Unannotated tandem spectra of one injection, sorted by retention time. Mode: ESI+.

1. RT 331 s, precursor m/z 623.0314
# TALL
322.2612, 540.0035, 623.0324
# MEDIUM
393.9642, 475.9867, 477.9857, 558.0148
# SHORT
289.9304, 321.2297, 323.2667, 331.9435, 351.9510, 395.9622, 413.9716, 415.9657, 455.9816, 457.9800, 541.0031

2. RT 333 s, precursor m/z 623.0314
# TALL
540.0027, 623.0323
# MEDIUM
322.2620, 393.9643, 477.9854, 558.0161
# SHORT
301.1631, 321.2281, 323.2635, 331.9426, 333.9390, 351.9485, 413.9697, 415.9655, 455.9810, 457.9763, 475.9894, 541.0043

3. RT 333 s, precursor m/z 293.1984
# TALL
179.1230
# MEDIUM
123.0535, 135.0565
# SHORT
95.0574, 107.0571, 109.0379, 124.0592, 149.0712, 163.0871, 180.1264, 237.1304

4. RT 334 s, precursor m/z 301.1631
# TALL
301.1621
# SHORT
81.0399, 95.0539, 105.0432, 109.0727, 110.0801, 120.0595, 121.0738, 123.0898, 135.0911, 163.1275, 247.1637, 282.2657, 283.2539, 284.1716

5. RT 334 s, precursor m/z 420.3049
# TALL
136.0513, 165.0337
# MEDIUM
182.0611
# SHORT
91.0244, 119.0224, 123.0180, 128.9928, 137.0572, 147.0189, 166.0353, 183.0638, 185.0589, 301.1599

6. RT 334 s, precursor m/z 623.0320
# TALL
322.2606, 540.0030, 623.0311
# MEDIUM
321.2286, 323.2632, 393.9640, 475.9908, 477.9843, 558.0142
# SHORT
269.9232, 289.9295, 331.9427, 351.9486, 413.9676, 415.9650, 455.9822, 478.9793, 541.0106

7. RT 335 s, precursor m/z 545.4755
# TALL
97.0726, 111.0898, 227.2203
# MEDIUM
83.0551, 125.1072, 228.2239
# SHORT
69.0376, 71.0535, 98.0763, 112.0929, 139.1240, 153.1416

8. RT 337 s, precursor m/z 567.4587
# TALL
295.2120
# MEDIUM
119.0598, 296.2168
# SHORT
133.0406, 133.0616, 177.0936, 371.2144, 565.3635

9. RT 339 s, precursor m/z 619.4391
# TALL
619.4392
# MEDIUM
540.0035
# SHORT
133.0624, 269.9246, 287.9331, 291.9270, 317.1918, 331.9467, 351.9502, 393.9631, 395.9568, 413.9691, 415.9669, 455.9825, 475.9891, 477.9843, 541.0107, 558.0165

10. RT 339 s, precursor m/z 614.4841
# TALL
133.0614
# MEDIUM
89.0298, 177.0909, 415.2444
# SHORT
134.0653, 221.1196, 273.1686, 301.1655, 315.1776, 317.1950, 327.1920, 331.2115, 371.2220, 416.2509, 614.4839

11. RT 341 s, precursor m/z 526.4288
# TALL
89.0304, 133.0610, 273.1672
# MEDIUM
177.0908, 274.1684, 327.1914
# SHORT
134.0651, 221.1199, 239.1346, 275.1731, 283.1618, 328.1937, 365.0974

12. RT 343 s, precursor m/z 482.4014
# TALL
223.0462, 225.0269, 299.0512
# MEDIUM
89.0300, 133.0609, 207.0120, 224.0457, 266.9876, 281.0359, 283.1627, 284.9962, 300.0483, 301.0459, 355.0592
# SHORT
177.0941, 226.0259, 282.0382, 365.0930

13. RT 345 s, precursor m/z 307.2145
# TALL
193.1393
# MEDIUM
123.0549, 307.2147
# SHORT
81.0392, 109.0370, 121.0745, 135.0560, 136.0617, 194.1426, 207.1556, 237.1311

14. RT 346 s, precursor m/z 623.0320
# TALL
540.0051, 623.0315
# MEDIUM
393.9616, 475.9905, 477.9850, 558.0156
# SHORT
269.9201, 315.1789, 329.9500, 331.9424, 351.9492, 373.9584, 413.9708, 415.9654, 455.9848, 457.9798, 478.9835, 541.0085

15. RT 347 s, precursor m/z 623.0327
# TALL
540.0023, 623.0317
# MEDIUM
315.1787, 477.9847, 558.0145
# SHORT
289.9290, 316.1811, 331.2104, 331.9432, 351.9492, 393.9626, 413.9702, 415.9649, 455.9832, 457.9751, 475.9895, 541.0042, 559.0114

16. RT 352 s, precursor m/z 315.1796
# TALL
315.1787
# SHORT
95.0558, 109.0760, 228.0462, 242.0663, 269.1293, 313.3563

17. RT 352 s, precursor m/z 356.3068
# TALL
86.0665, 132.0770
# SHORT
87.0692, 95.0574, 109.0743, 133.0819, 315.1796

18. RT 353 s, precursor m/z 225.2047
# TALL
81.0392, 95.0568
# MEDIUM
67.0218, 109.0742
# SHORT
69.0370, 79.0239, 83.0549, 93.0410, 96.0589, 97.0725, 123.0929, 137.1099

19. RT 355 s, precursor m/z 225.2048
# TALL
95.0569
# MEDIUM
81.0388, 109.0744
# SHORT
67.0226, 69.0371, 79.0227, 83.0547, 93.0403, 96.0616

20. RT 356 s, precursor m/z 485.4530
# TALL
243.2165
# MEDIUM
95.0570, 225.2040, 244.2202, 261.2295
# SHORT
81.0386, 83.0546, 85.0711, 97.0719, 103.0465, 109.0739, 111.0883, 123.0922, 137.1087, 151.1261, 207.1917

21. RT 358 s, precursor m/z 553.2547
# TALL
553.2538
# SHORT
117.0636, 119.0589, 157.1005, 158.0925, 164.9055, 176.0440, 284.9988, 287.1836, 303.2331, 313.2011, 313.2796, 419.1786, 420.1767, 537.4988, 550.3758, 550.6256, 551.3564

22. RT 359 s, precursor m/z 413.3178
# TALL
120.0544, 166.0644
# MEDIUM
413.3149
# SHORT
103.0257, 104.0269, 119.0575, 121.0559, 131.0247

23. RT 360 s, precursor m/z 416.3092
# TALL
120.0549
# MEDIUM
166.0645
# SHORT
104.0253, 131.0243, 133.0074, 150.0344, 167.0674, 413.3168, 414.3203

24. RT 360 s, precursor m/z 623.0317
# TALL
540.0045, 623.0309
# MEDIUM
455.9808, 477.9857, 558.0138
# SHORT
289.9315, 331.9429, 353.9492, 393.9627, 413.9723, 415.9654, 457.9758, 475.9907, 478.9801, 541.0060

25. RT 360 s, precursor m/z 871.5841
# TALL
529.4584
# MEDIUM
163.0382, 184.0532, 337.2637, 530.4619
# SHORT
91.0098, 145.0258, 163.1264, 177.1420, 191.1598, 205.1771, 217.1766, 301.2391, 319.2519, 493.4367, 511.4481, 531.4654, 547.4696

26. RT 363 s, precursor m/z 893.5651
# TALL
893.5642
# SHORT
146.9591, 163.0394, 163.1261, 313.2006, 314.2068, 329.1954, 529.4581, 530.4635, 531.4696, 603.4302, 687.6291, 709.6136, 710.6132, 833.6008, 834.6114, 875.8327

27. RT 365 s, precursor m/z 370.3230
# TALL
86.0667, 132.0777
# SHORT
81.0392, 85.0709, 87.0719, 95.0580, 123.0896, 133.0771, 148.0372, 202.1081, 301.2013, 310.1322, 329.1972, 351.1786, 368.4171

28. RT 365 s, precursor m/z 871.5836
# TALL
184.0530, 529.4595
# MEDIUM
145.0260, 163.0379, 163.1262, 301.2003, 337.2637, 530.4617
# SHORT
91.0093, 191.1610, 205.1765, 231.1941, 301.2428, 319.2523, 493.4382, 511.4484, 512.4522, 531.4665

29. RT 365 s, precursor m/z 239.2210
# TALL
95.0565
# MEDIUM
67.0213, 79.0222, 81.0391, 109.0744
# SHORT
82.0430, 83.0554, 93.0418, 97.0729, 111.0914, 123.0901, 135.0567

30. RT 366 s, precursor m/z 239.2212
# TALL
81.0390, 95.0566
# MEDIUM
67.0217, 109.0743
# SHORT
79.0230, 82.0428, 83.0558, 85.0346, 93.0403, 96.0599, 97.0725, 123.0903, 135.0552

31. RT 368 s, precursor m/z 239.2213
# TALL
81.0389, 95.0569
# MEDIUM
67.0221, 79.0226, 83.0553, 93.0428, 109.0749
# SHORT
69.0376, 84.0559, 85.0338, 96.0575, 97.0732, 107.0595, 122.0379, 123.0934, 135.0555, 198.2074

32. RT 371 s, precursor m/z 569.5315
# TALL
569.5305
# SHORT
113.0510, 123.0128, 147.0632, 178.0856, 207.0061, 246.0641, 313.2025, 317.2390, 327.2214, 365.1094, 551.5264, 552.5171, 567.1982, 567.3464, 567.5266

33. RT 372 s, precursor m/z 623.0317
# TALL
540.0028, 623.0327
# MEDIUM
393.9628, 415.9667, 455.9818, 477.9847, 558.0150
# SHORT
289.9293, 331.9436, 333.9376, 351.9535, 413.9707, 457.9780, 475.9907, 541.0056

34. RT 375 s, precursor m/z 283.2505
# TALL
83.0549, 95.0567, 102.0657, 107.0573, 121.0749
# MEDIUM
69.0352, 79.0236, 85.0700, 88.0474, 93.0414, 97.0364, 97.0723, 101.0312, 111.0508, 152.0374, 155.0403, 163.1246, 198.0719

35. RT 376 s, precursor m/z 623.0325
# TALL
540.0033, 623.0305
# MEDIUM
475.9910, 477.9839, 558.0143
# SHORT
125.9671, 287.9370, 289.9301, 331.9453, 351.9495, 353.9518, 393.9622, 413.9693, 415.9651, 455.9835, 457.9765, 541.0036

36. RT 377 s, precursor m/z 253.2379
# TALL
81.0394, 95.0571
# MEDIUM
67.0213, 109.0740
# SHORT
69.0355, 82.0422, 83.0552, 97.0737, 111.0888, 119.0616, 123.0914, 135.0583, 178.0204, 212.2203

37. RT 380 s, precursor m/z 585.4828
# TALL
583.5472
# SHORT
315.2154, 331.2556, 527.1561, 565.5353

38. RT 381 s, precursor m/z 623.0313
# TALL
540.0043, 623.0327
# MEDIUM
455.9821, 475.9893, 477.9850, 558.0166
# SHORT
289.9320, 291.9278, 315.2144, 331.9434, 351.9502, 393.9625, 413.9674, 415.9710, 457.9759, 541.0042

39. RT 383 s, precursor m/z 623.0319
# TALL
540.0037, 623.0314
# MEDIUM
393.9646, 477.9844, 558.0155
# SHORT
269.9221, 289.9280, 291.9270, 331.9412, 351.9522, 353.9446, 373.9534, 413.9738, 415.9644, 455.9835, 475.9866, 478.9867, 541.0077

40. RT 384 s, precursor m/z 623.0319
# TALL
540.0027, 623.0323
# MEDIUM
393.9648, 455.9825, 475.9896, 477.9848, 558.0152
# SHORT
289.9293, 331.9440, 333.9413, 351.9512, 353.9500, 413.9689, 415.9655, 457.9793, 478.9810, 541.0048, 559.0132

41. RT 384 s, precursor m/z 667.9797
# TALL
145.0266, 163.0379, 175.1126, 233.1597
# MEDIUM
115.0488, 117.0651, 146.0312, 186.1042, 215.1275, 325.1041, 365.0923, 389.2416, 447.2872, 527.1491, 563.3724, 621.4219, 622.0295, 622.0672

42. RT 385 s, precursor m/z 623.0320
# TALL
540.0040, 623.0325
# MEDIUM
393.9647, 455.9857, 475.9911, 477.9862, 558.0162
# SHORT
269.9211, 287.9342, 289.9275, 331.9462, 351.9484, 352.9362, 353.9484, 395.9608, 413.9689, 415.9660, 541.0065

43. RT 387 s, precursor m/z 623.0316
# TALL
540.0043, 623.0309
# MEDIUM
393.9628, 475.9890, 477.9855, 558.0157
# SHORT
269.9208, 289.9290, 331.9478, 333.9370, 351.9554, 353.9507, 395.9590, 413.9715, 415.9653, 455.9827, 457.9776, 541.0068

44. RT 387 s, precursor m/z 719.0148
# TALL
117.0642, 175.1113, 186.1034
# MEDIUM
99.0507, 157.0807, 157.0995, 176.1141, 215.1258, 233.1608, 273.1713, 291.2061, 375.2388, 389.2407, 487.3167, 600.5081, 621.4810, 717.1965, 717.4896

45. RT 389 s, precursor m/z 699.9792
# TALL
699.9805
# MEDIUM
117.0648, 175.1116
# SHORT
81.0015, 157.0826, 176.1156, 186.1029, 215.1265, 233.1595, 291.2057, 331.2022, 365.0970, 371.2359, 389.2469, 447.2841, 599.5083, 600.5084, 621.4175

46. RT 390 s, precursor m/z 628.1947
# TALL
355.0602
# MEDIUM
223.0471, 225.0278, 281.0390, 284.9974, 299.0497, 356.0607, 357.0566, 359.0206, 371.0924
# SHORT
224.0484, 266.9853, 285.9962, 297.0717, 300.0506, 341.0080, 372.0922, 429.0813

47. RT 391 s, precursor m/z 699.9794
# TALL
699.9789
# MEDIUM
117.0643, 175.1120
# SHORT
99.0514, 133.0618, 157.0806, 157.1017, 186.1042, 215.1269, 233.1588, 331.1995, 371.2279, 389.2467, 447.2873, 505.3359, 599.5046, 679.4630, 698.4744

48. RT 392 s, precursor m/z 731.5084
# TALL
731.5072
# SHORT
89.0296, 115.0480, 117.0629, 131.0455, 133.0622, 144.0538, 166.0687, 177.0892, 191.1577, 365.0958, 377.2053, 421.2389, 527.1481, 530.4607, 531.4619, 728.4960, 729.5351

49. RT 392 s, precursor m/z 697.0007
# TALL
117.0640, 175.1130, 233.1579
# MEDIUM
81.0016, 157.0997, 186.1047, 215.1268, 291.2027, 313.1859, 365.0988, 389.2410, 447.2856, 563.3707, 599.5052, 679.4622, 694.4355, 694.9448, 695.4771

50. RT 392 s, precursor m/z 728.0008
# TALL
529.4584
# MEDIUM
89.0297, 133.0603, 177.0918, 191.1601, 337.2628, 530.4603
# SHORT
117.0644, 123.0893, 163.1274, 175.1128, 193.1755, 221.1224, 231.1964, 493.4361, 511.4471, 512.4465, 531.4677

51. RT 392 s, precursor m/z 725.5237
# TALL
529.4587
# MEDIUM
133.0617, 177.0921, 191.1592, 337.2626, 530.4620
# SHORT
89.0301, 117.0657, 163.1279, 175.1113, 205.1769, 221.1202, 233.1581, 283.2298, 301.2414, 493.4379, 511.4468, 685.4369

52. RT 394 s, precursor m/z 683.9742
# TALL
89.0302, 133.0616, 177.0916
# MEDIUM
117.0644, 144.0545, 145.0252, 163.0380, 166.0688, 221.1220, 325.1000
# SHORT
87.0144, 115.0481, 155.0755, 175.1141, 178.0950, 199.1040, 232.1122, 254.1244

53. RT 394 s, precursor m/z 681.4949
# TALL
133.0617, 145.0267, 163.0397, 177.0926
# MEDIUM
89.0295, 113.1040, 117.0652, 134.0656, 155.0770, 166.0701, 175.0733, 175.1117, 221.1225, 265.1528, 325.1025, 365.0985, 551.3188, 679.4589

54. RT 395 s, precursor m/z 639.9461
# TALL
89.0304, 133.0614, 177.0908
# MEDIUM
144.0520, 155.0772, 166.0685, 221.1227
# SHORT
117.0658, 124.0550, 134.0636, 146.0698, 168.0876, 188.0831, 199.1058, 232.1124, 341.3297, 385.3618, 639.9481

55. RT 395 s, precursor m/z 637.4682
# TALL
89.0301, 133.0610, 177.0911
# MEDIUM
144.0532, 188.0864, 221.1228
# SHORT
97.0733, 111.0911, 117.0647, 124.0542, 131.0451, 134.0624, 155.0754, 166.0664, 175.1125, 199.1068, 365.0891, 377.2058

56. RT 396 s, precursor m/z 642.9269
# TALL
642.9272
# MEDIUM
133.0607
# SHORT
89.0295, 115.0509, 134.0653, 144.0540, 166.0666, 176.0463, 177.0895, 210.0984, 221.1245, 232.1137, 234.1683, 365.0937, 377.2009, 396.1290, 527.1581, 641.3442

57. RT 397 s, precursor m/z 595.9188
# TALL
89.0300, 133.0608, 177.0915
# MEDIUM
117.0645, 131.0450, 144.0536, 166.0691, 221.1200
# SHORT
155.0771, 155.1556, 157.1011, 188.0853, 265.1509, 310.2954, 365.0968, 377.2025, 421.2357, 527.1561

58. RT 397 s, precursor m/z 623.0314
# TALL
540.0034, 623.0323
# MEDIUM
393.9646, 475.9908, 477.9834, 558.0156
# SHORT
289.9333, 331.9439, 365.0930, 413.9688, 415.9685, 455.9822, 457.9778, 478.9860, 541.0079, 620.4121, 620.9090, 621.4051

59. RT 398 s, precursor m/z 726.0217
# TALL
117.0644, 175.1119, 233.1587
# MEDIUM
99.0511, 115.0482, 157.0811, 186.1037, 244.1492, 255.1422, 291.2045, 389.2463, 447.2897
# SHORT
108.0591, 157.0992, 176.1139, 215.1286, 349.2491, 563.3699

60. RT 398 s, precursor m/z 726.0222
# TALL
117.0645, 175.1116
# MEDIUM
115.0484, 157.0810, 186.1045, 233.1588, 291.2054, 389.2450
# SHORT
99.0507, 133.0615, 157.0997, 215.1289, 313.1894, 349.2499, 447.2900, 505.3326, 563.3722, 680.4635

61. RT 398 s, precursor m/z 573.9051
# TALL
89.0303, 133.0624, 177.0938
# MEDIUM
85.0709, 102.0410, 124.0541, 144.0527, 155.0785, 166.0681, 178.0956, 188.0844, 333.1776, 365.0965, 377.2066, 571.3732, 571.4196, 571.7063, 572.0414

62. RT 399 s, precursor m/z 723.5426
# TALL
117.0648, 175.1115, 233.1582
# MEDIUM
115.0478, 157.0808, 157.0996, 186.1042, 215.1293, 291.2027, 447.2910
# SHORT
99.0516, 137.0825, 331.1991, 365.0928, 389.2422, 505.3324, 563.3817, 621.4187

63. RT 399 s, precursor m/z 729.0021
# TALL
728.9992
# MEDIUM
117.0648, 175.1119, 186.1043
# SHORT
81.0002, 157.0811, 215.1257, 233.1593, 244.1509, 313.1846, 331.1995, 389.2425, 447.2875, 505.3351, 563.3683, 621.4191, 679.4643, 727.4884

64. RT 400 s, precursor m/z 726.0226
# TALL
117.0644, 175.1127, 233.1590
# MEDIUM
99.0530, 115.0493, 157.0823, 157.0983, 186.1038, 389.2450, 447.2899, 563.3771
# SHORT
108.0579, 118.0676, 215.1270, 244.1505, 291.2057, 365.0965, 505.3297

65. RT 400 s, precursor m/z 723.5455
# TALL
117.0639, 175.1121, 233.1587
# MEDIUM
115.0487, 157.0811, 186.1043, 215.1277, 291.2048, 389.2434, 447.2831, 505.3294, 563.3769, 621.4208
# SHORT
99.0523, 101.0678, 137.0825, 234.1594, 365.1021

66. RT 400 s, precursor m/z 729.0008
# TALL
729.0000
# MEDIUM
117.0644, 175.1122, 727.4894
# SHORT
99.0518, 115.0494, 186.1029, 215.1268, 233.1574, 313.1886, 365.0954, 389.2387, 447.2849, 505.3285, 563.3762, 621.4192, 679.4682, 685.4309

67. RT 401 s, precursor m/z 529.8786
# TALL
365.0957, 527.1580
# MEDIUM
361.1803, 417.2463, 528.1636
# SHORT
89.0299, 104.9742, 133.0593, 166.0713, 177.0926, 221.1205, 347.0863, 427.2327, 473.3088, 483.2963, 509.1570, 527.2679, 527.3141

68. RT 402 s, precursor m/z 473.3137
# TALL
305.1180, 361.1838
# MEDIUM
249.0516, 362.1867, 417.2474
# SHORT
250.0562, 306.1212, 363.1900, 418.2475

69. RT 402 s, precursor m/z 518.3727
# TALL
361.1834, 417.2486
# MEDIUM
305.1182, 362.1866, 418.2533, 473.3130
# SHORT
306.1222, 474.3192

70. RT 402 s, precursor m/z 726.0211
# TALL
117.0644, 175.1124
# MEDIUM
99.0514, 115.0495, 157.0819, 157.0975, 176.1166, 186.1039, 233.1583, 365.0974, 389.2465, 437.1833, 447.2890, 495.2913, 505.3324, 527.1542, 563.3730, 723.4927

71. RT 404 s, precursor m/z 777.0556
# TALL
117.0642, 175.1111, 233.1582
# MEDIUM
99.0506, 115.0483, 133.0613, 157.0804, 157.0995, 177.0904, 179.0937, 186.1045, 244.1495, 291.2038, 331.1936, 365.0956, 433.2731, 437.1902, 607.4035

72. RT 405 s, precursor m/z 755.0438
# TALL
117.0649, 175.1120, 233.1587
# MEDIUM
115.0477, 157.0817, 157.0999, 176.1156, 186.1040, 215.1256, 244.1500, 291.2041, 389.2457, 679.4585
# SHORT
87.0145, 99.0527, 365.0963, 505.3298, 563.3777

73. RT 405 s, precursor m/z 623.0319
# TALL
540.0026, 623.0320
# MEDIUM
477.9864, 558.0153
# SHORT
269.9217, 287.9349, 289.9290, 331.9449, 351.9487, 393.9621, 413.9707, 415.9642, 455.9832, 457.9777, 475.9929, 541.0054

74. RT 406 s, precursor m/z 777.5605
# TALL
117.0657, 175.1126, 233.1579
# MEDIUM
89.0332, 99.0527, 115.0483, 133.0608, 157.0817, 157.1024, 177.0903, 179.0951, 186.1053, 215.1272, 234.1637, 291.2052, 365.0953, 445.2652, 527.1553

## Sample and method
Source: Amycolatopsis sp. AA4
Acquired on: impact HD
Study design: Amycolatopsis sp. AA4 was grown on ISP2 agar and extracted to profile its metabolites by LC-MS/MS. Culture extracts are run alongside uninoculated medium controls, analysis blanks and pooled QC samples.
Time: 4 days
Genome: CP024894
Extract: 50% methanol in water
Method: C18 reversed phase, positive ESI, Q-TOF (impact HD)
Medium: ISP2 agar
Strain: AA4
Study: Amycolatopsis sp AA4 - small dataset
